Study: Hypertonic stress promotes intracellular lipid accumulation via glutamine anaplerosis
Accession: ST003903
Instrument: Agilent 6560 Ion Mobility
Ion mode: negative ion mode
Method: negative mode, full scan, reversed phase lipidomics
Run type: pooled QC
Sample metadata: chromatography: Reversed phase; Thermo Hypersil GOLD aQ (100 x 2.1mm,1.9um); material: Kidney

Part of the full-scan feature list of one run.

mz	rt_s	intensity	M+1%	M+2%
671.0382	733	9.7e3	-	-
1634.0843	733	9.4e3	106	-
763.0450	733	9.4e3	-	-
469.0202	733	9.2e3	-	-
672.4967	733	8.5e3	-	-
385.0115	733	8.2e3	-	-
415.0145	733	8.1e3	-	-
773.0441	733	8.1e3	-	-
337.0047	733	8.0e3	-	-
784.5262	734	2.0e4	-	-
565.5528	734	1.1e4	-	-
743.0430	734	9.1e3	-	-
323.0076	734	9.0e3	-	-
789.0463	734	8.4e3	-	-
443.0163	734	8.2e3	-	-
276.9968	734	8.2e3	-	-
678.6118	734	8.2e3	-	-
457.0129	734	7.9e3	-	-
593.5501	735	2.1e4	43	-
906.6155	735	1.7e4	51	-
721.0423	735	8.5e3	-	-
721.6347	735	8.2e3	-	-
851.0536	735	8.1e3	-	-
355.0112	735	8.1e3	-	-
1641.0956	736	2.1e4	104	-
481.4613	736	8.6e3	-	-
1555.0980	736	8.3e3	96	-
1581.1098	736	7.8e3	121	-
1608.1192	737	2.4e4	105	73
1565.0686	737	1.8e4	98	-
1667.1103	737	1.6e4	120	63
635.5494	737	1.3e4	-	-
1543.1084	737	9.5e3	-	-
1634.1343	738	1.8e4	109	69
920.5636	738	1.6e4	48	-
673.4842	738	1.3e4	55	-
1382.8144	738	1.1e4	71	-
705.5158	739	1.8e4	44	-
691.5087	739	1.2e4	-	-
768.5284	740	1.2e4	-	-
1520.0798	740	1.0e4	95	-
1445.0487	740	1.0e4	-	-
1611.1360	741	1.4e4	59	33
662.4771	741	1.3e4	-	-
1546.0907	741	8.9e3	-	-
1547.0949	742	1.6e4	79	-
731.5309	742	1.3e4	-	-
806.4965	742	9.7e3	-	-
699.5003	742	8.5e3	-	-
857.5569	743	7.7e3	-	-
784.5192	744	1.8e4	-	-
849.5651	744	1.4e4	-	-
737.5373	744	1.2e4	-	-
1391.0598	745	2.0e4	93	47
1625.0695	745	8.2e3	97	-
1575.0639	746	9.5e3	107	-
1538.1098	747	2.6e4	85	-
1522.0796	747	2.4e4	100	-
722.6185	747	2.0e4	59	-
850.6197	747	1.8e4	-	-
1651.0817	747	1.5e4	98	64
1502.1433	747	1.3e4	100	-
1520.2745	747	1.0e4	97	51
1417.0757	748	1.7e4	91	45
1602.0837	748	1.4e4	-	-
1573.1510	748	9.8e3	83	-
848.5455	748	8.9e3	-	-
659.5230	748	8.1e3	-	-
698.5578	749	2.3e4	48	-
675.5362	749	1.6e4	55	-
1564.1205	749	1.6e4	-	-
1513.0600	749	1.1e4	74	-
1494.0369	750	2.3e4	112	-
1583.0606	750	8.5e3	-	-
814.5028	751	2.2e4	-	-
1567.0905	751	1.9e4	-	-
1462.0304	751	1.5e4	93	-
824.5804	752	2.4e4	-	-
1609.0717	752	1.6e4	117	-
1475.0885	752	1.2e4	141	-
1520.0591	752	1.1e4	144	-
1584.1108	752	1.0e4	-	-
798.5594	753	2.0e4	-	-
585.4850	753	9.1e3	-	-
721.5032	754	1.7e4	-	-
1271.0170	754	1.3e4	89	-
758.5118	754	1.2e4	-	-
1577.0825	754	1.1e4	-	-
840.5182	754	9.4e3	-	-
522.4897	755	1.6e4	46	-
1420.0409	755	1.5e4	87	44
1636.0911	755	1.0e4	-	-
815.5064	756	2.2e4	-	-
930.5427	756	8.0e3	-	-
661.5578	758	1.7e4	55	-
1565.1188	758	1.5e4	104	79
904.5761	758	1.4e4	52	-
1464.0448	758	1.3e4	-	-
649.5602	758	1.1e4	-	-
1653.1266	758	8.8e3	104	-
895.5700	758	8.0e3	-	-
1612.1136	759	9.9e3	-	-
726.5110	760	1.5e4	50	-
1524.0880	760	1.4e4	-	-
1557.1117	760	1.4e4	-	-
481.0172	760	8.4e3	-	-
613.0287	760	7.9e3	-	-
1025.2519	761	1.5e4	87	81
841.5228	761	1.2e4	-	-
808.5347	761	9.0e3	-	-
1549.0960	761	8.7e3	82	-
1647.1358	761	8.4e3	-	-
593.0299	761	8.2e3	-	-
435.0133	761	7.7e3	-	-
744.5382	762	1.8e4	-	-
351.0064	762	9.5e3	-	-
1631.1182	762	9.3e3	-	-
832.5138	762	9.2e3	-	-
930.5775	762	8.9e3	-	-
281.0008	762	8.2e3	-	-
401.0085	762	8.1e3	-	-
431.0134	762	7.9e3	-	-
745.0407	762	7.8e3	-	-
423.0122	762	7.8e3	-	-
411.0132	762	7.7e3	-	-
842.5309	763	1.2e4	-	-
1493.0738	763	1.0e4	66	-
545.0234	763	8.7e3	-	-
842.5817	763	8.5e3	-	-
399.0101	763	8.4e3	-	-
363.0071	763	8.3e3	-	-
449.0136	763	8.3e3	-	-
669.0362	763	8.2e3	-	-
629.0319	763	7.9e3	-	-
308.9999	763	7.8e3	-	-
513.0216	763	7.8e3	-	-
896.5649	764	2.6e4	-	-
782.4992	764	2.3e4	52	-
1518.0803	764	1.9e4	98	55
732.5135	764	1.7e4	52	-
607.5662	764	1.3e4	-	-
594.5117	764	1.2e4	-	-
647.5985	764	1.1e4	-	-
1612.1363	764	9.7e3	116	-
319.0028	764	9.2e3	-	-
591.0303	764	8.1e3	-	-
359.0020	764	7.9e3	-	-
357.0048	764	7.9e3	-	-
689.0385	764	7.7e3	-	-
601.0291	764	7.7e3	-	-
789.0481	764	7.7e3	-	-
770.5367	765	1.9e4	59	-
612.5211	765	1.4e4	-	-
665.5542	765	1.3e4	61	-
758.5249	765	1.3e4	-	-
808.5149	765	1.2e4	-	-
405.0139	765	8.4e3	-	-
269.0021	765	8.2e3	-	-
577.0286	765	7.8e3	-	-
665.6076	766	2.3e4	47	-
1544.1019	766	1.9e4	84	52
841.5794	766	1.7e4	-	-
735.6513	766	9.2e3	-	-
589.5564	766	8.6e3	-	-
1628.1151	766	8.4e3	-	-
1578.1029	766	8.0e3	92	-
474.2856	766	7.7e3	-	-
367.3584	767	1.6e4	-	-
1570.1260	767	1.6e4	-	-
1552.0921	767	9.3e3	98	-
607.4585	767	8.4e3	-	-
1488.0800	769	2.3e4	105	83
1589.1812	769	2.2e4	93	-
1540.1292	769	2.1e4	80	-
1454.0671	769	1.8e4	103	54
1484.0396	771	1.5e4	99	55
1427.0994	771	1.5e4	86	45
1527.1410	772	2.3e4	105	-
795.5897	772	1.8e4	-	-
1539.1384	772	1.6e4	-	-
1554.1974	772	1.5e4	-	-
1525.0914	772	1.1e4	-	-
1618.1953	772	9.6e3	86	-
1462.1546	773	2.5e4	92	45
1500.0917	773	2.1e4	-	-
1433.0717	773	1.5e4	83	49
1487.1291	773	1.1e4	-	-
1611.0873	774	2.5e4	92	-
708.5459	774	2.3e4	-	-
1438.0586	774	1.3e4	94	-
1465.0752	774	1.2e4	-	-
1459.0889	774	9.5e3	84	-
816.5174	775	2.5e4	51	-
1585.0739	775	1.8e4	93	-
1495.1116	775	1.6e4	-	-
1637.1058	775	1.1e4	105	-
663.6234	776	1.5e4	-	-
1631.1859	776	1.3e4	-	-
1422.0349	776	1.1e4	94	-
1396.0188	776	9.9e3	91	84
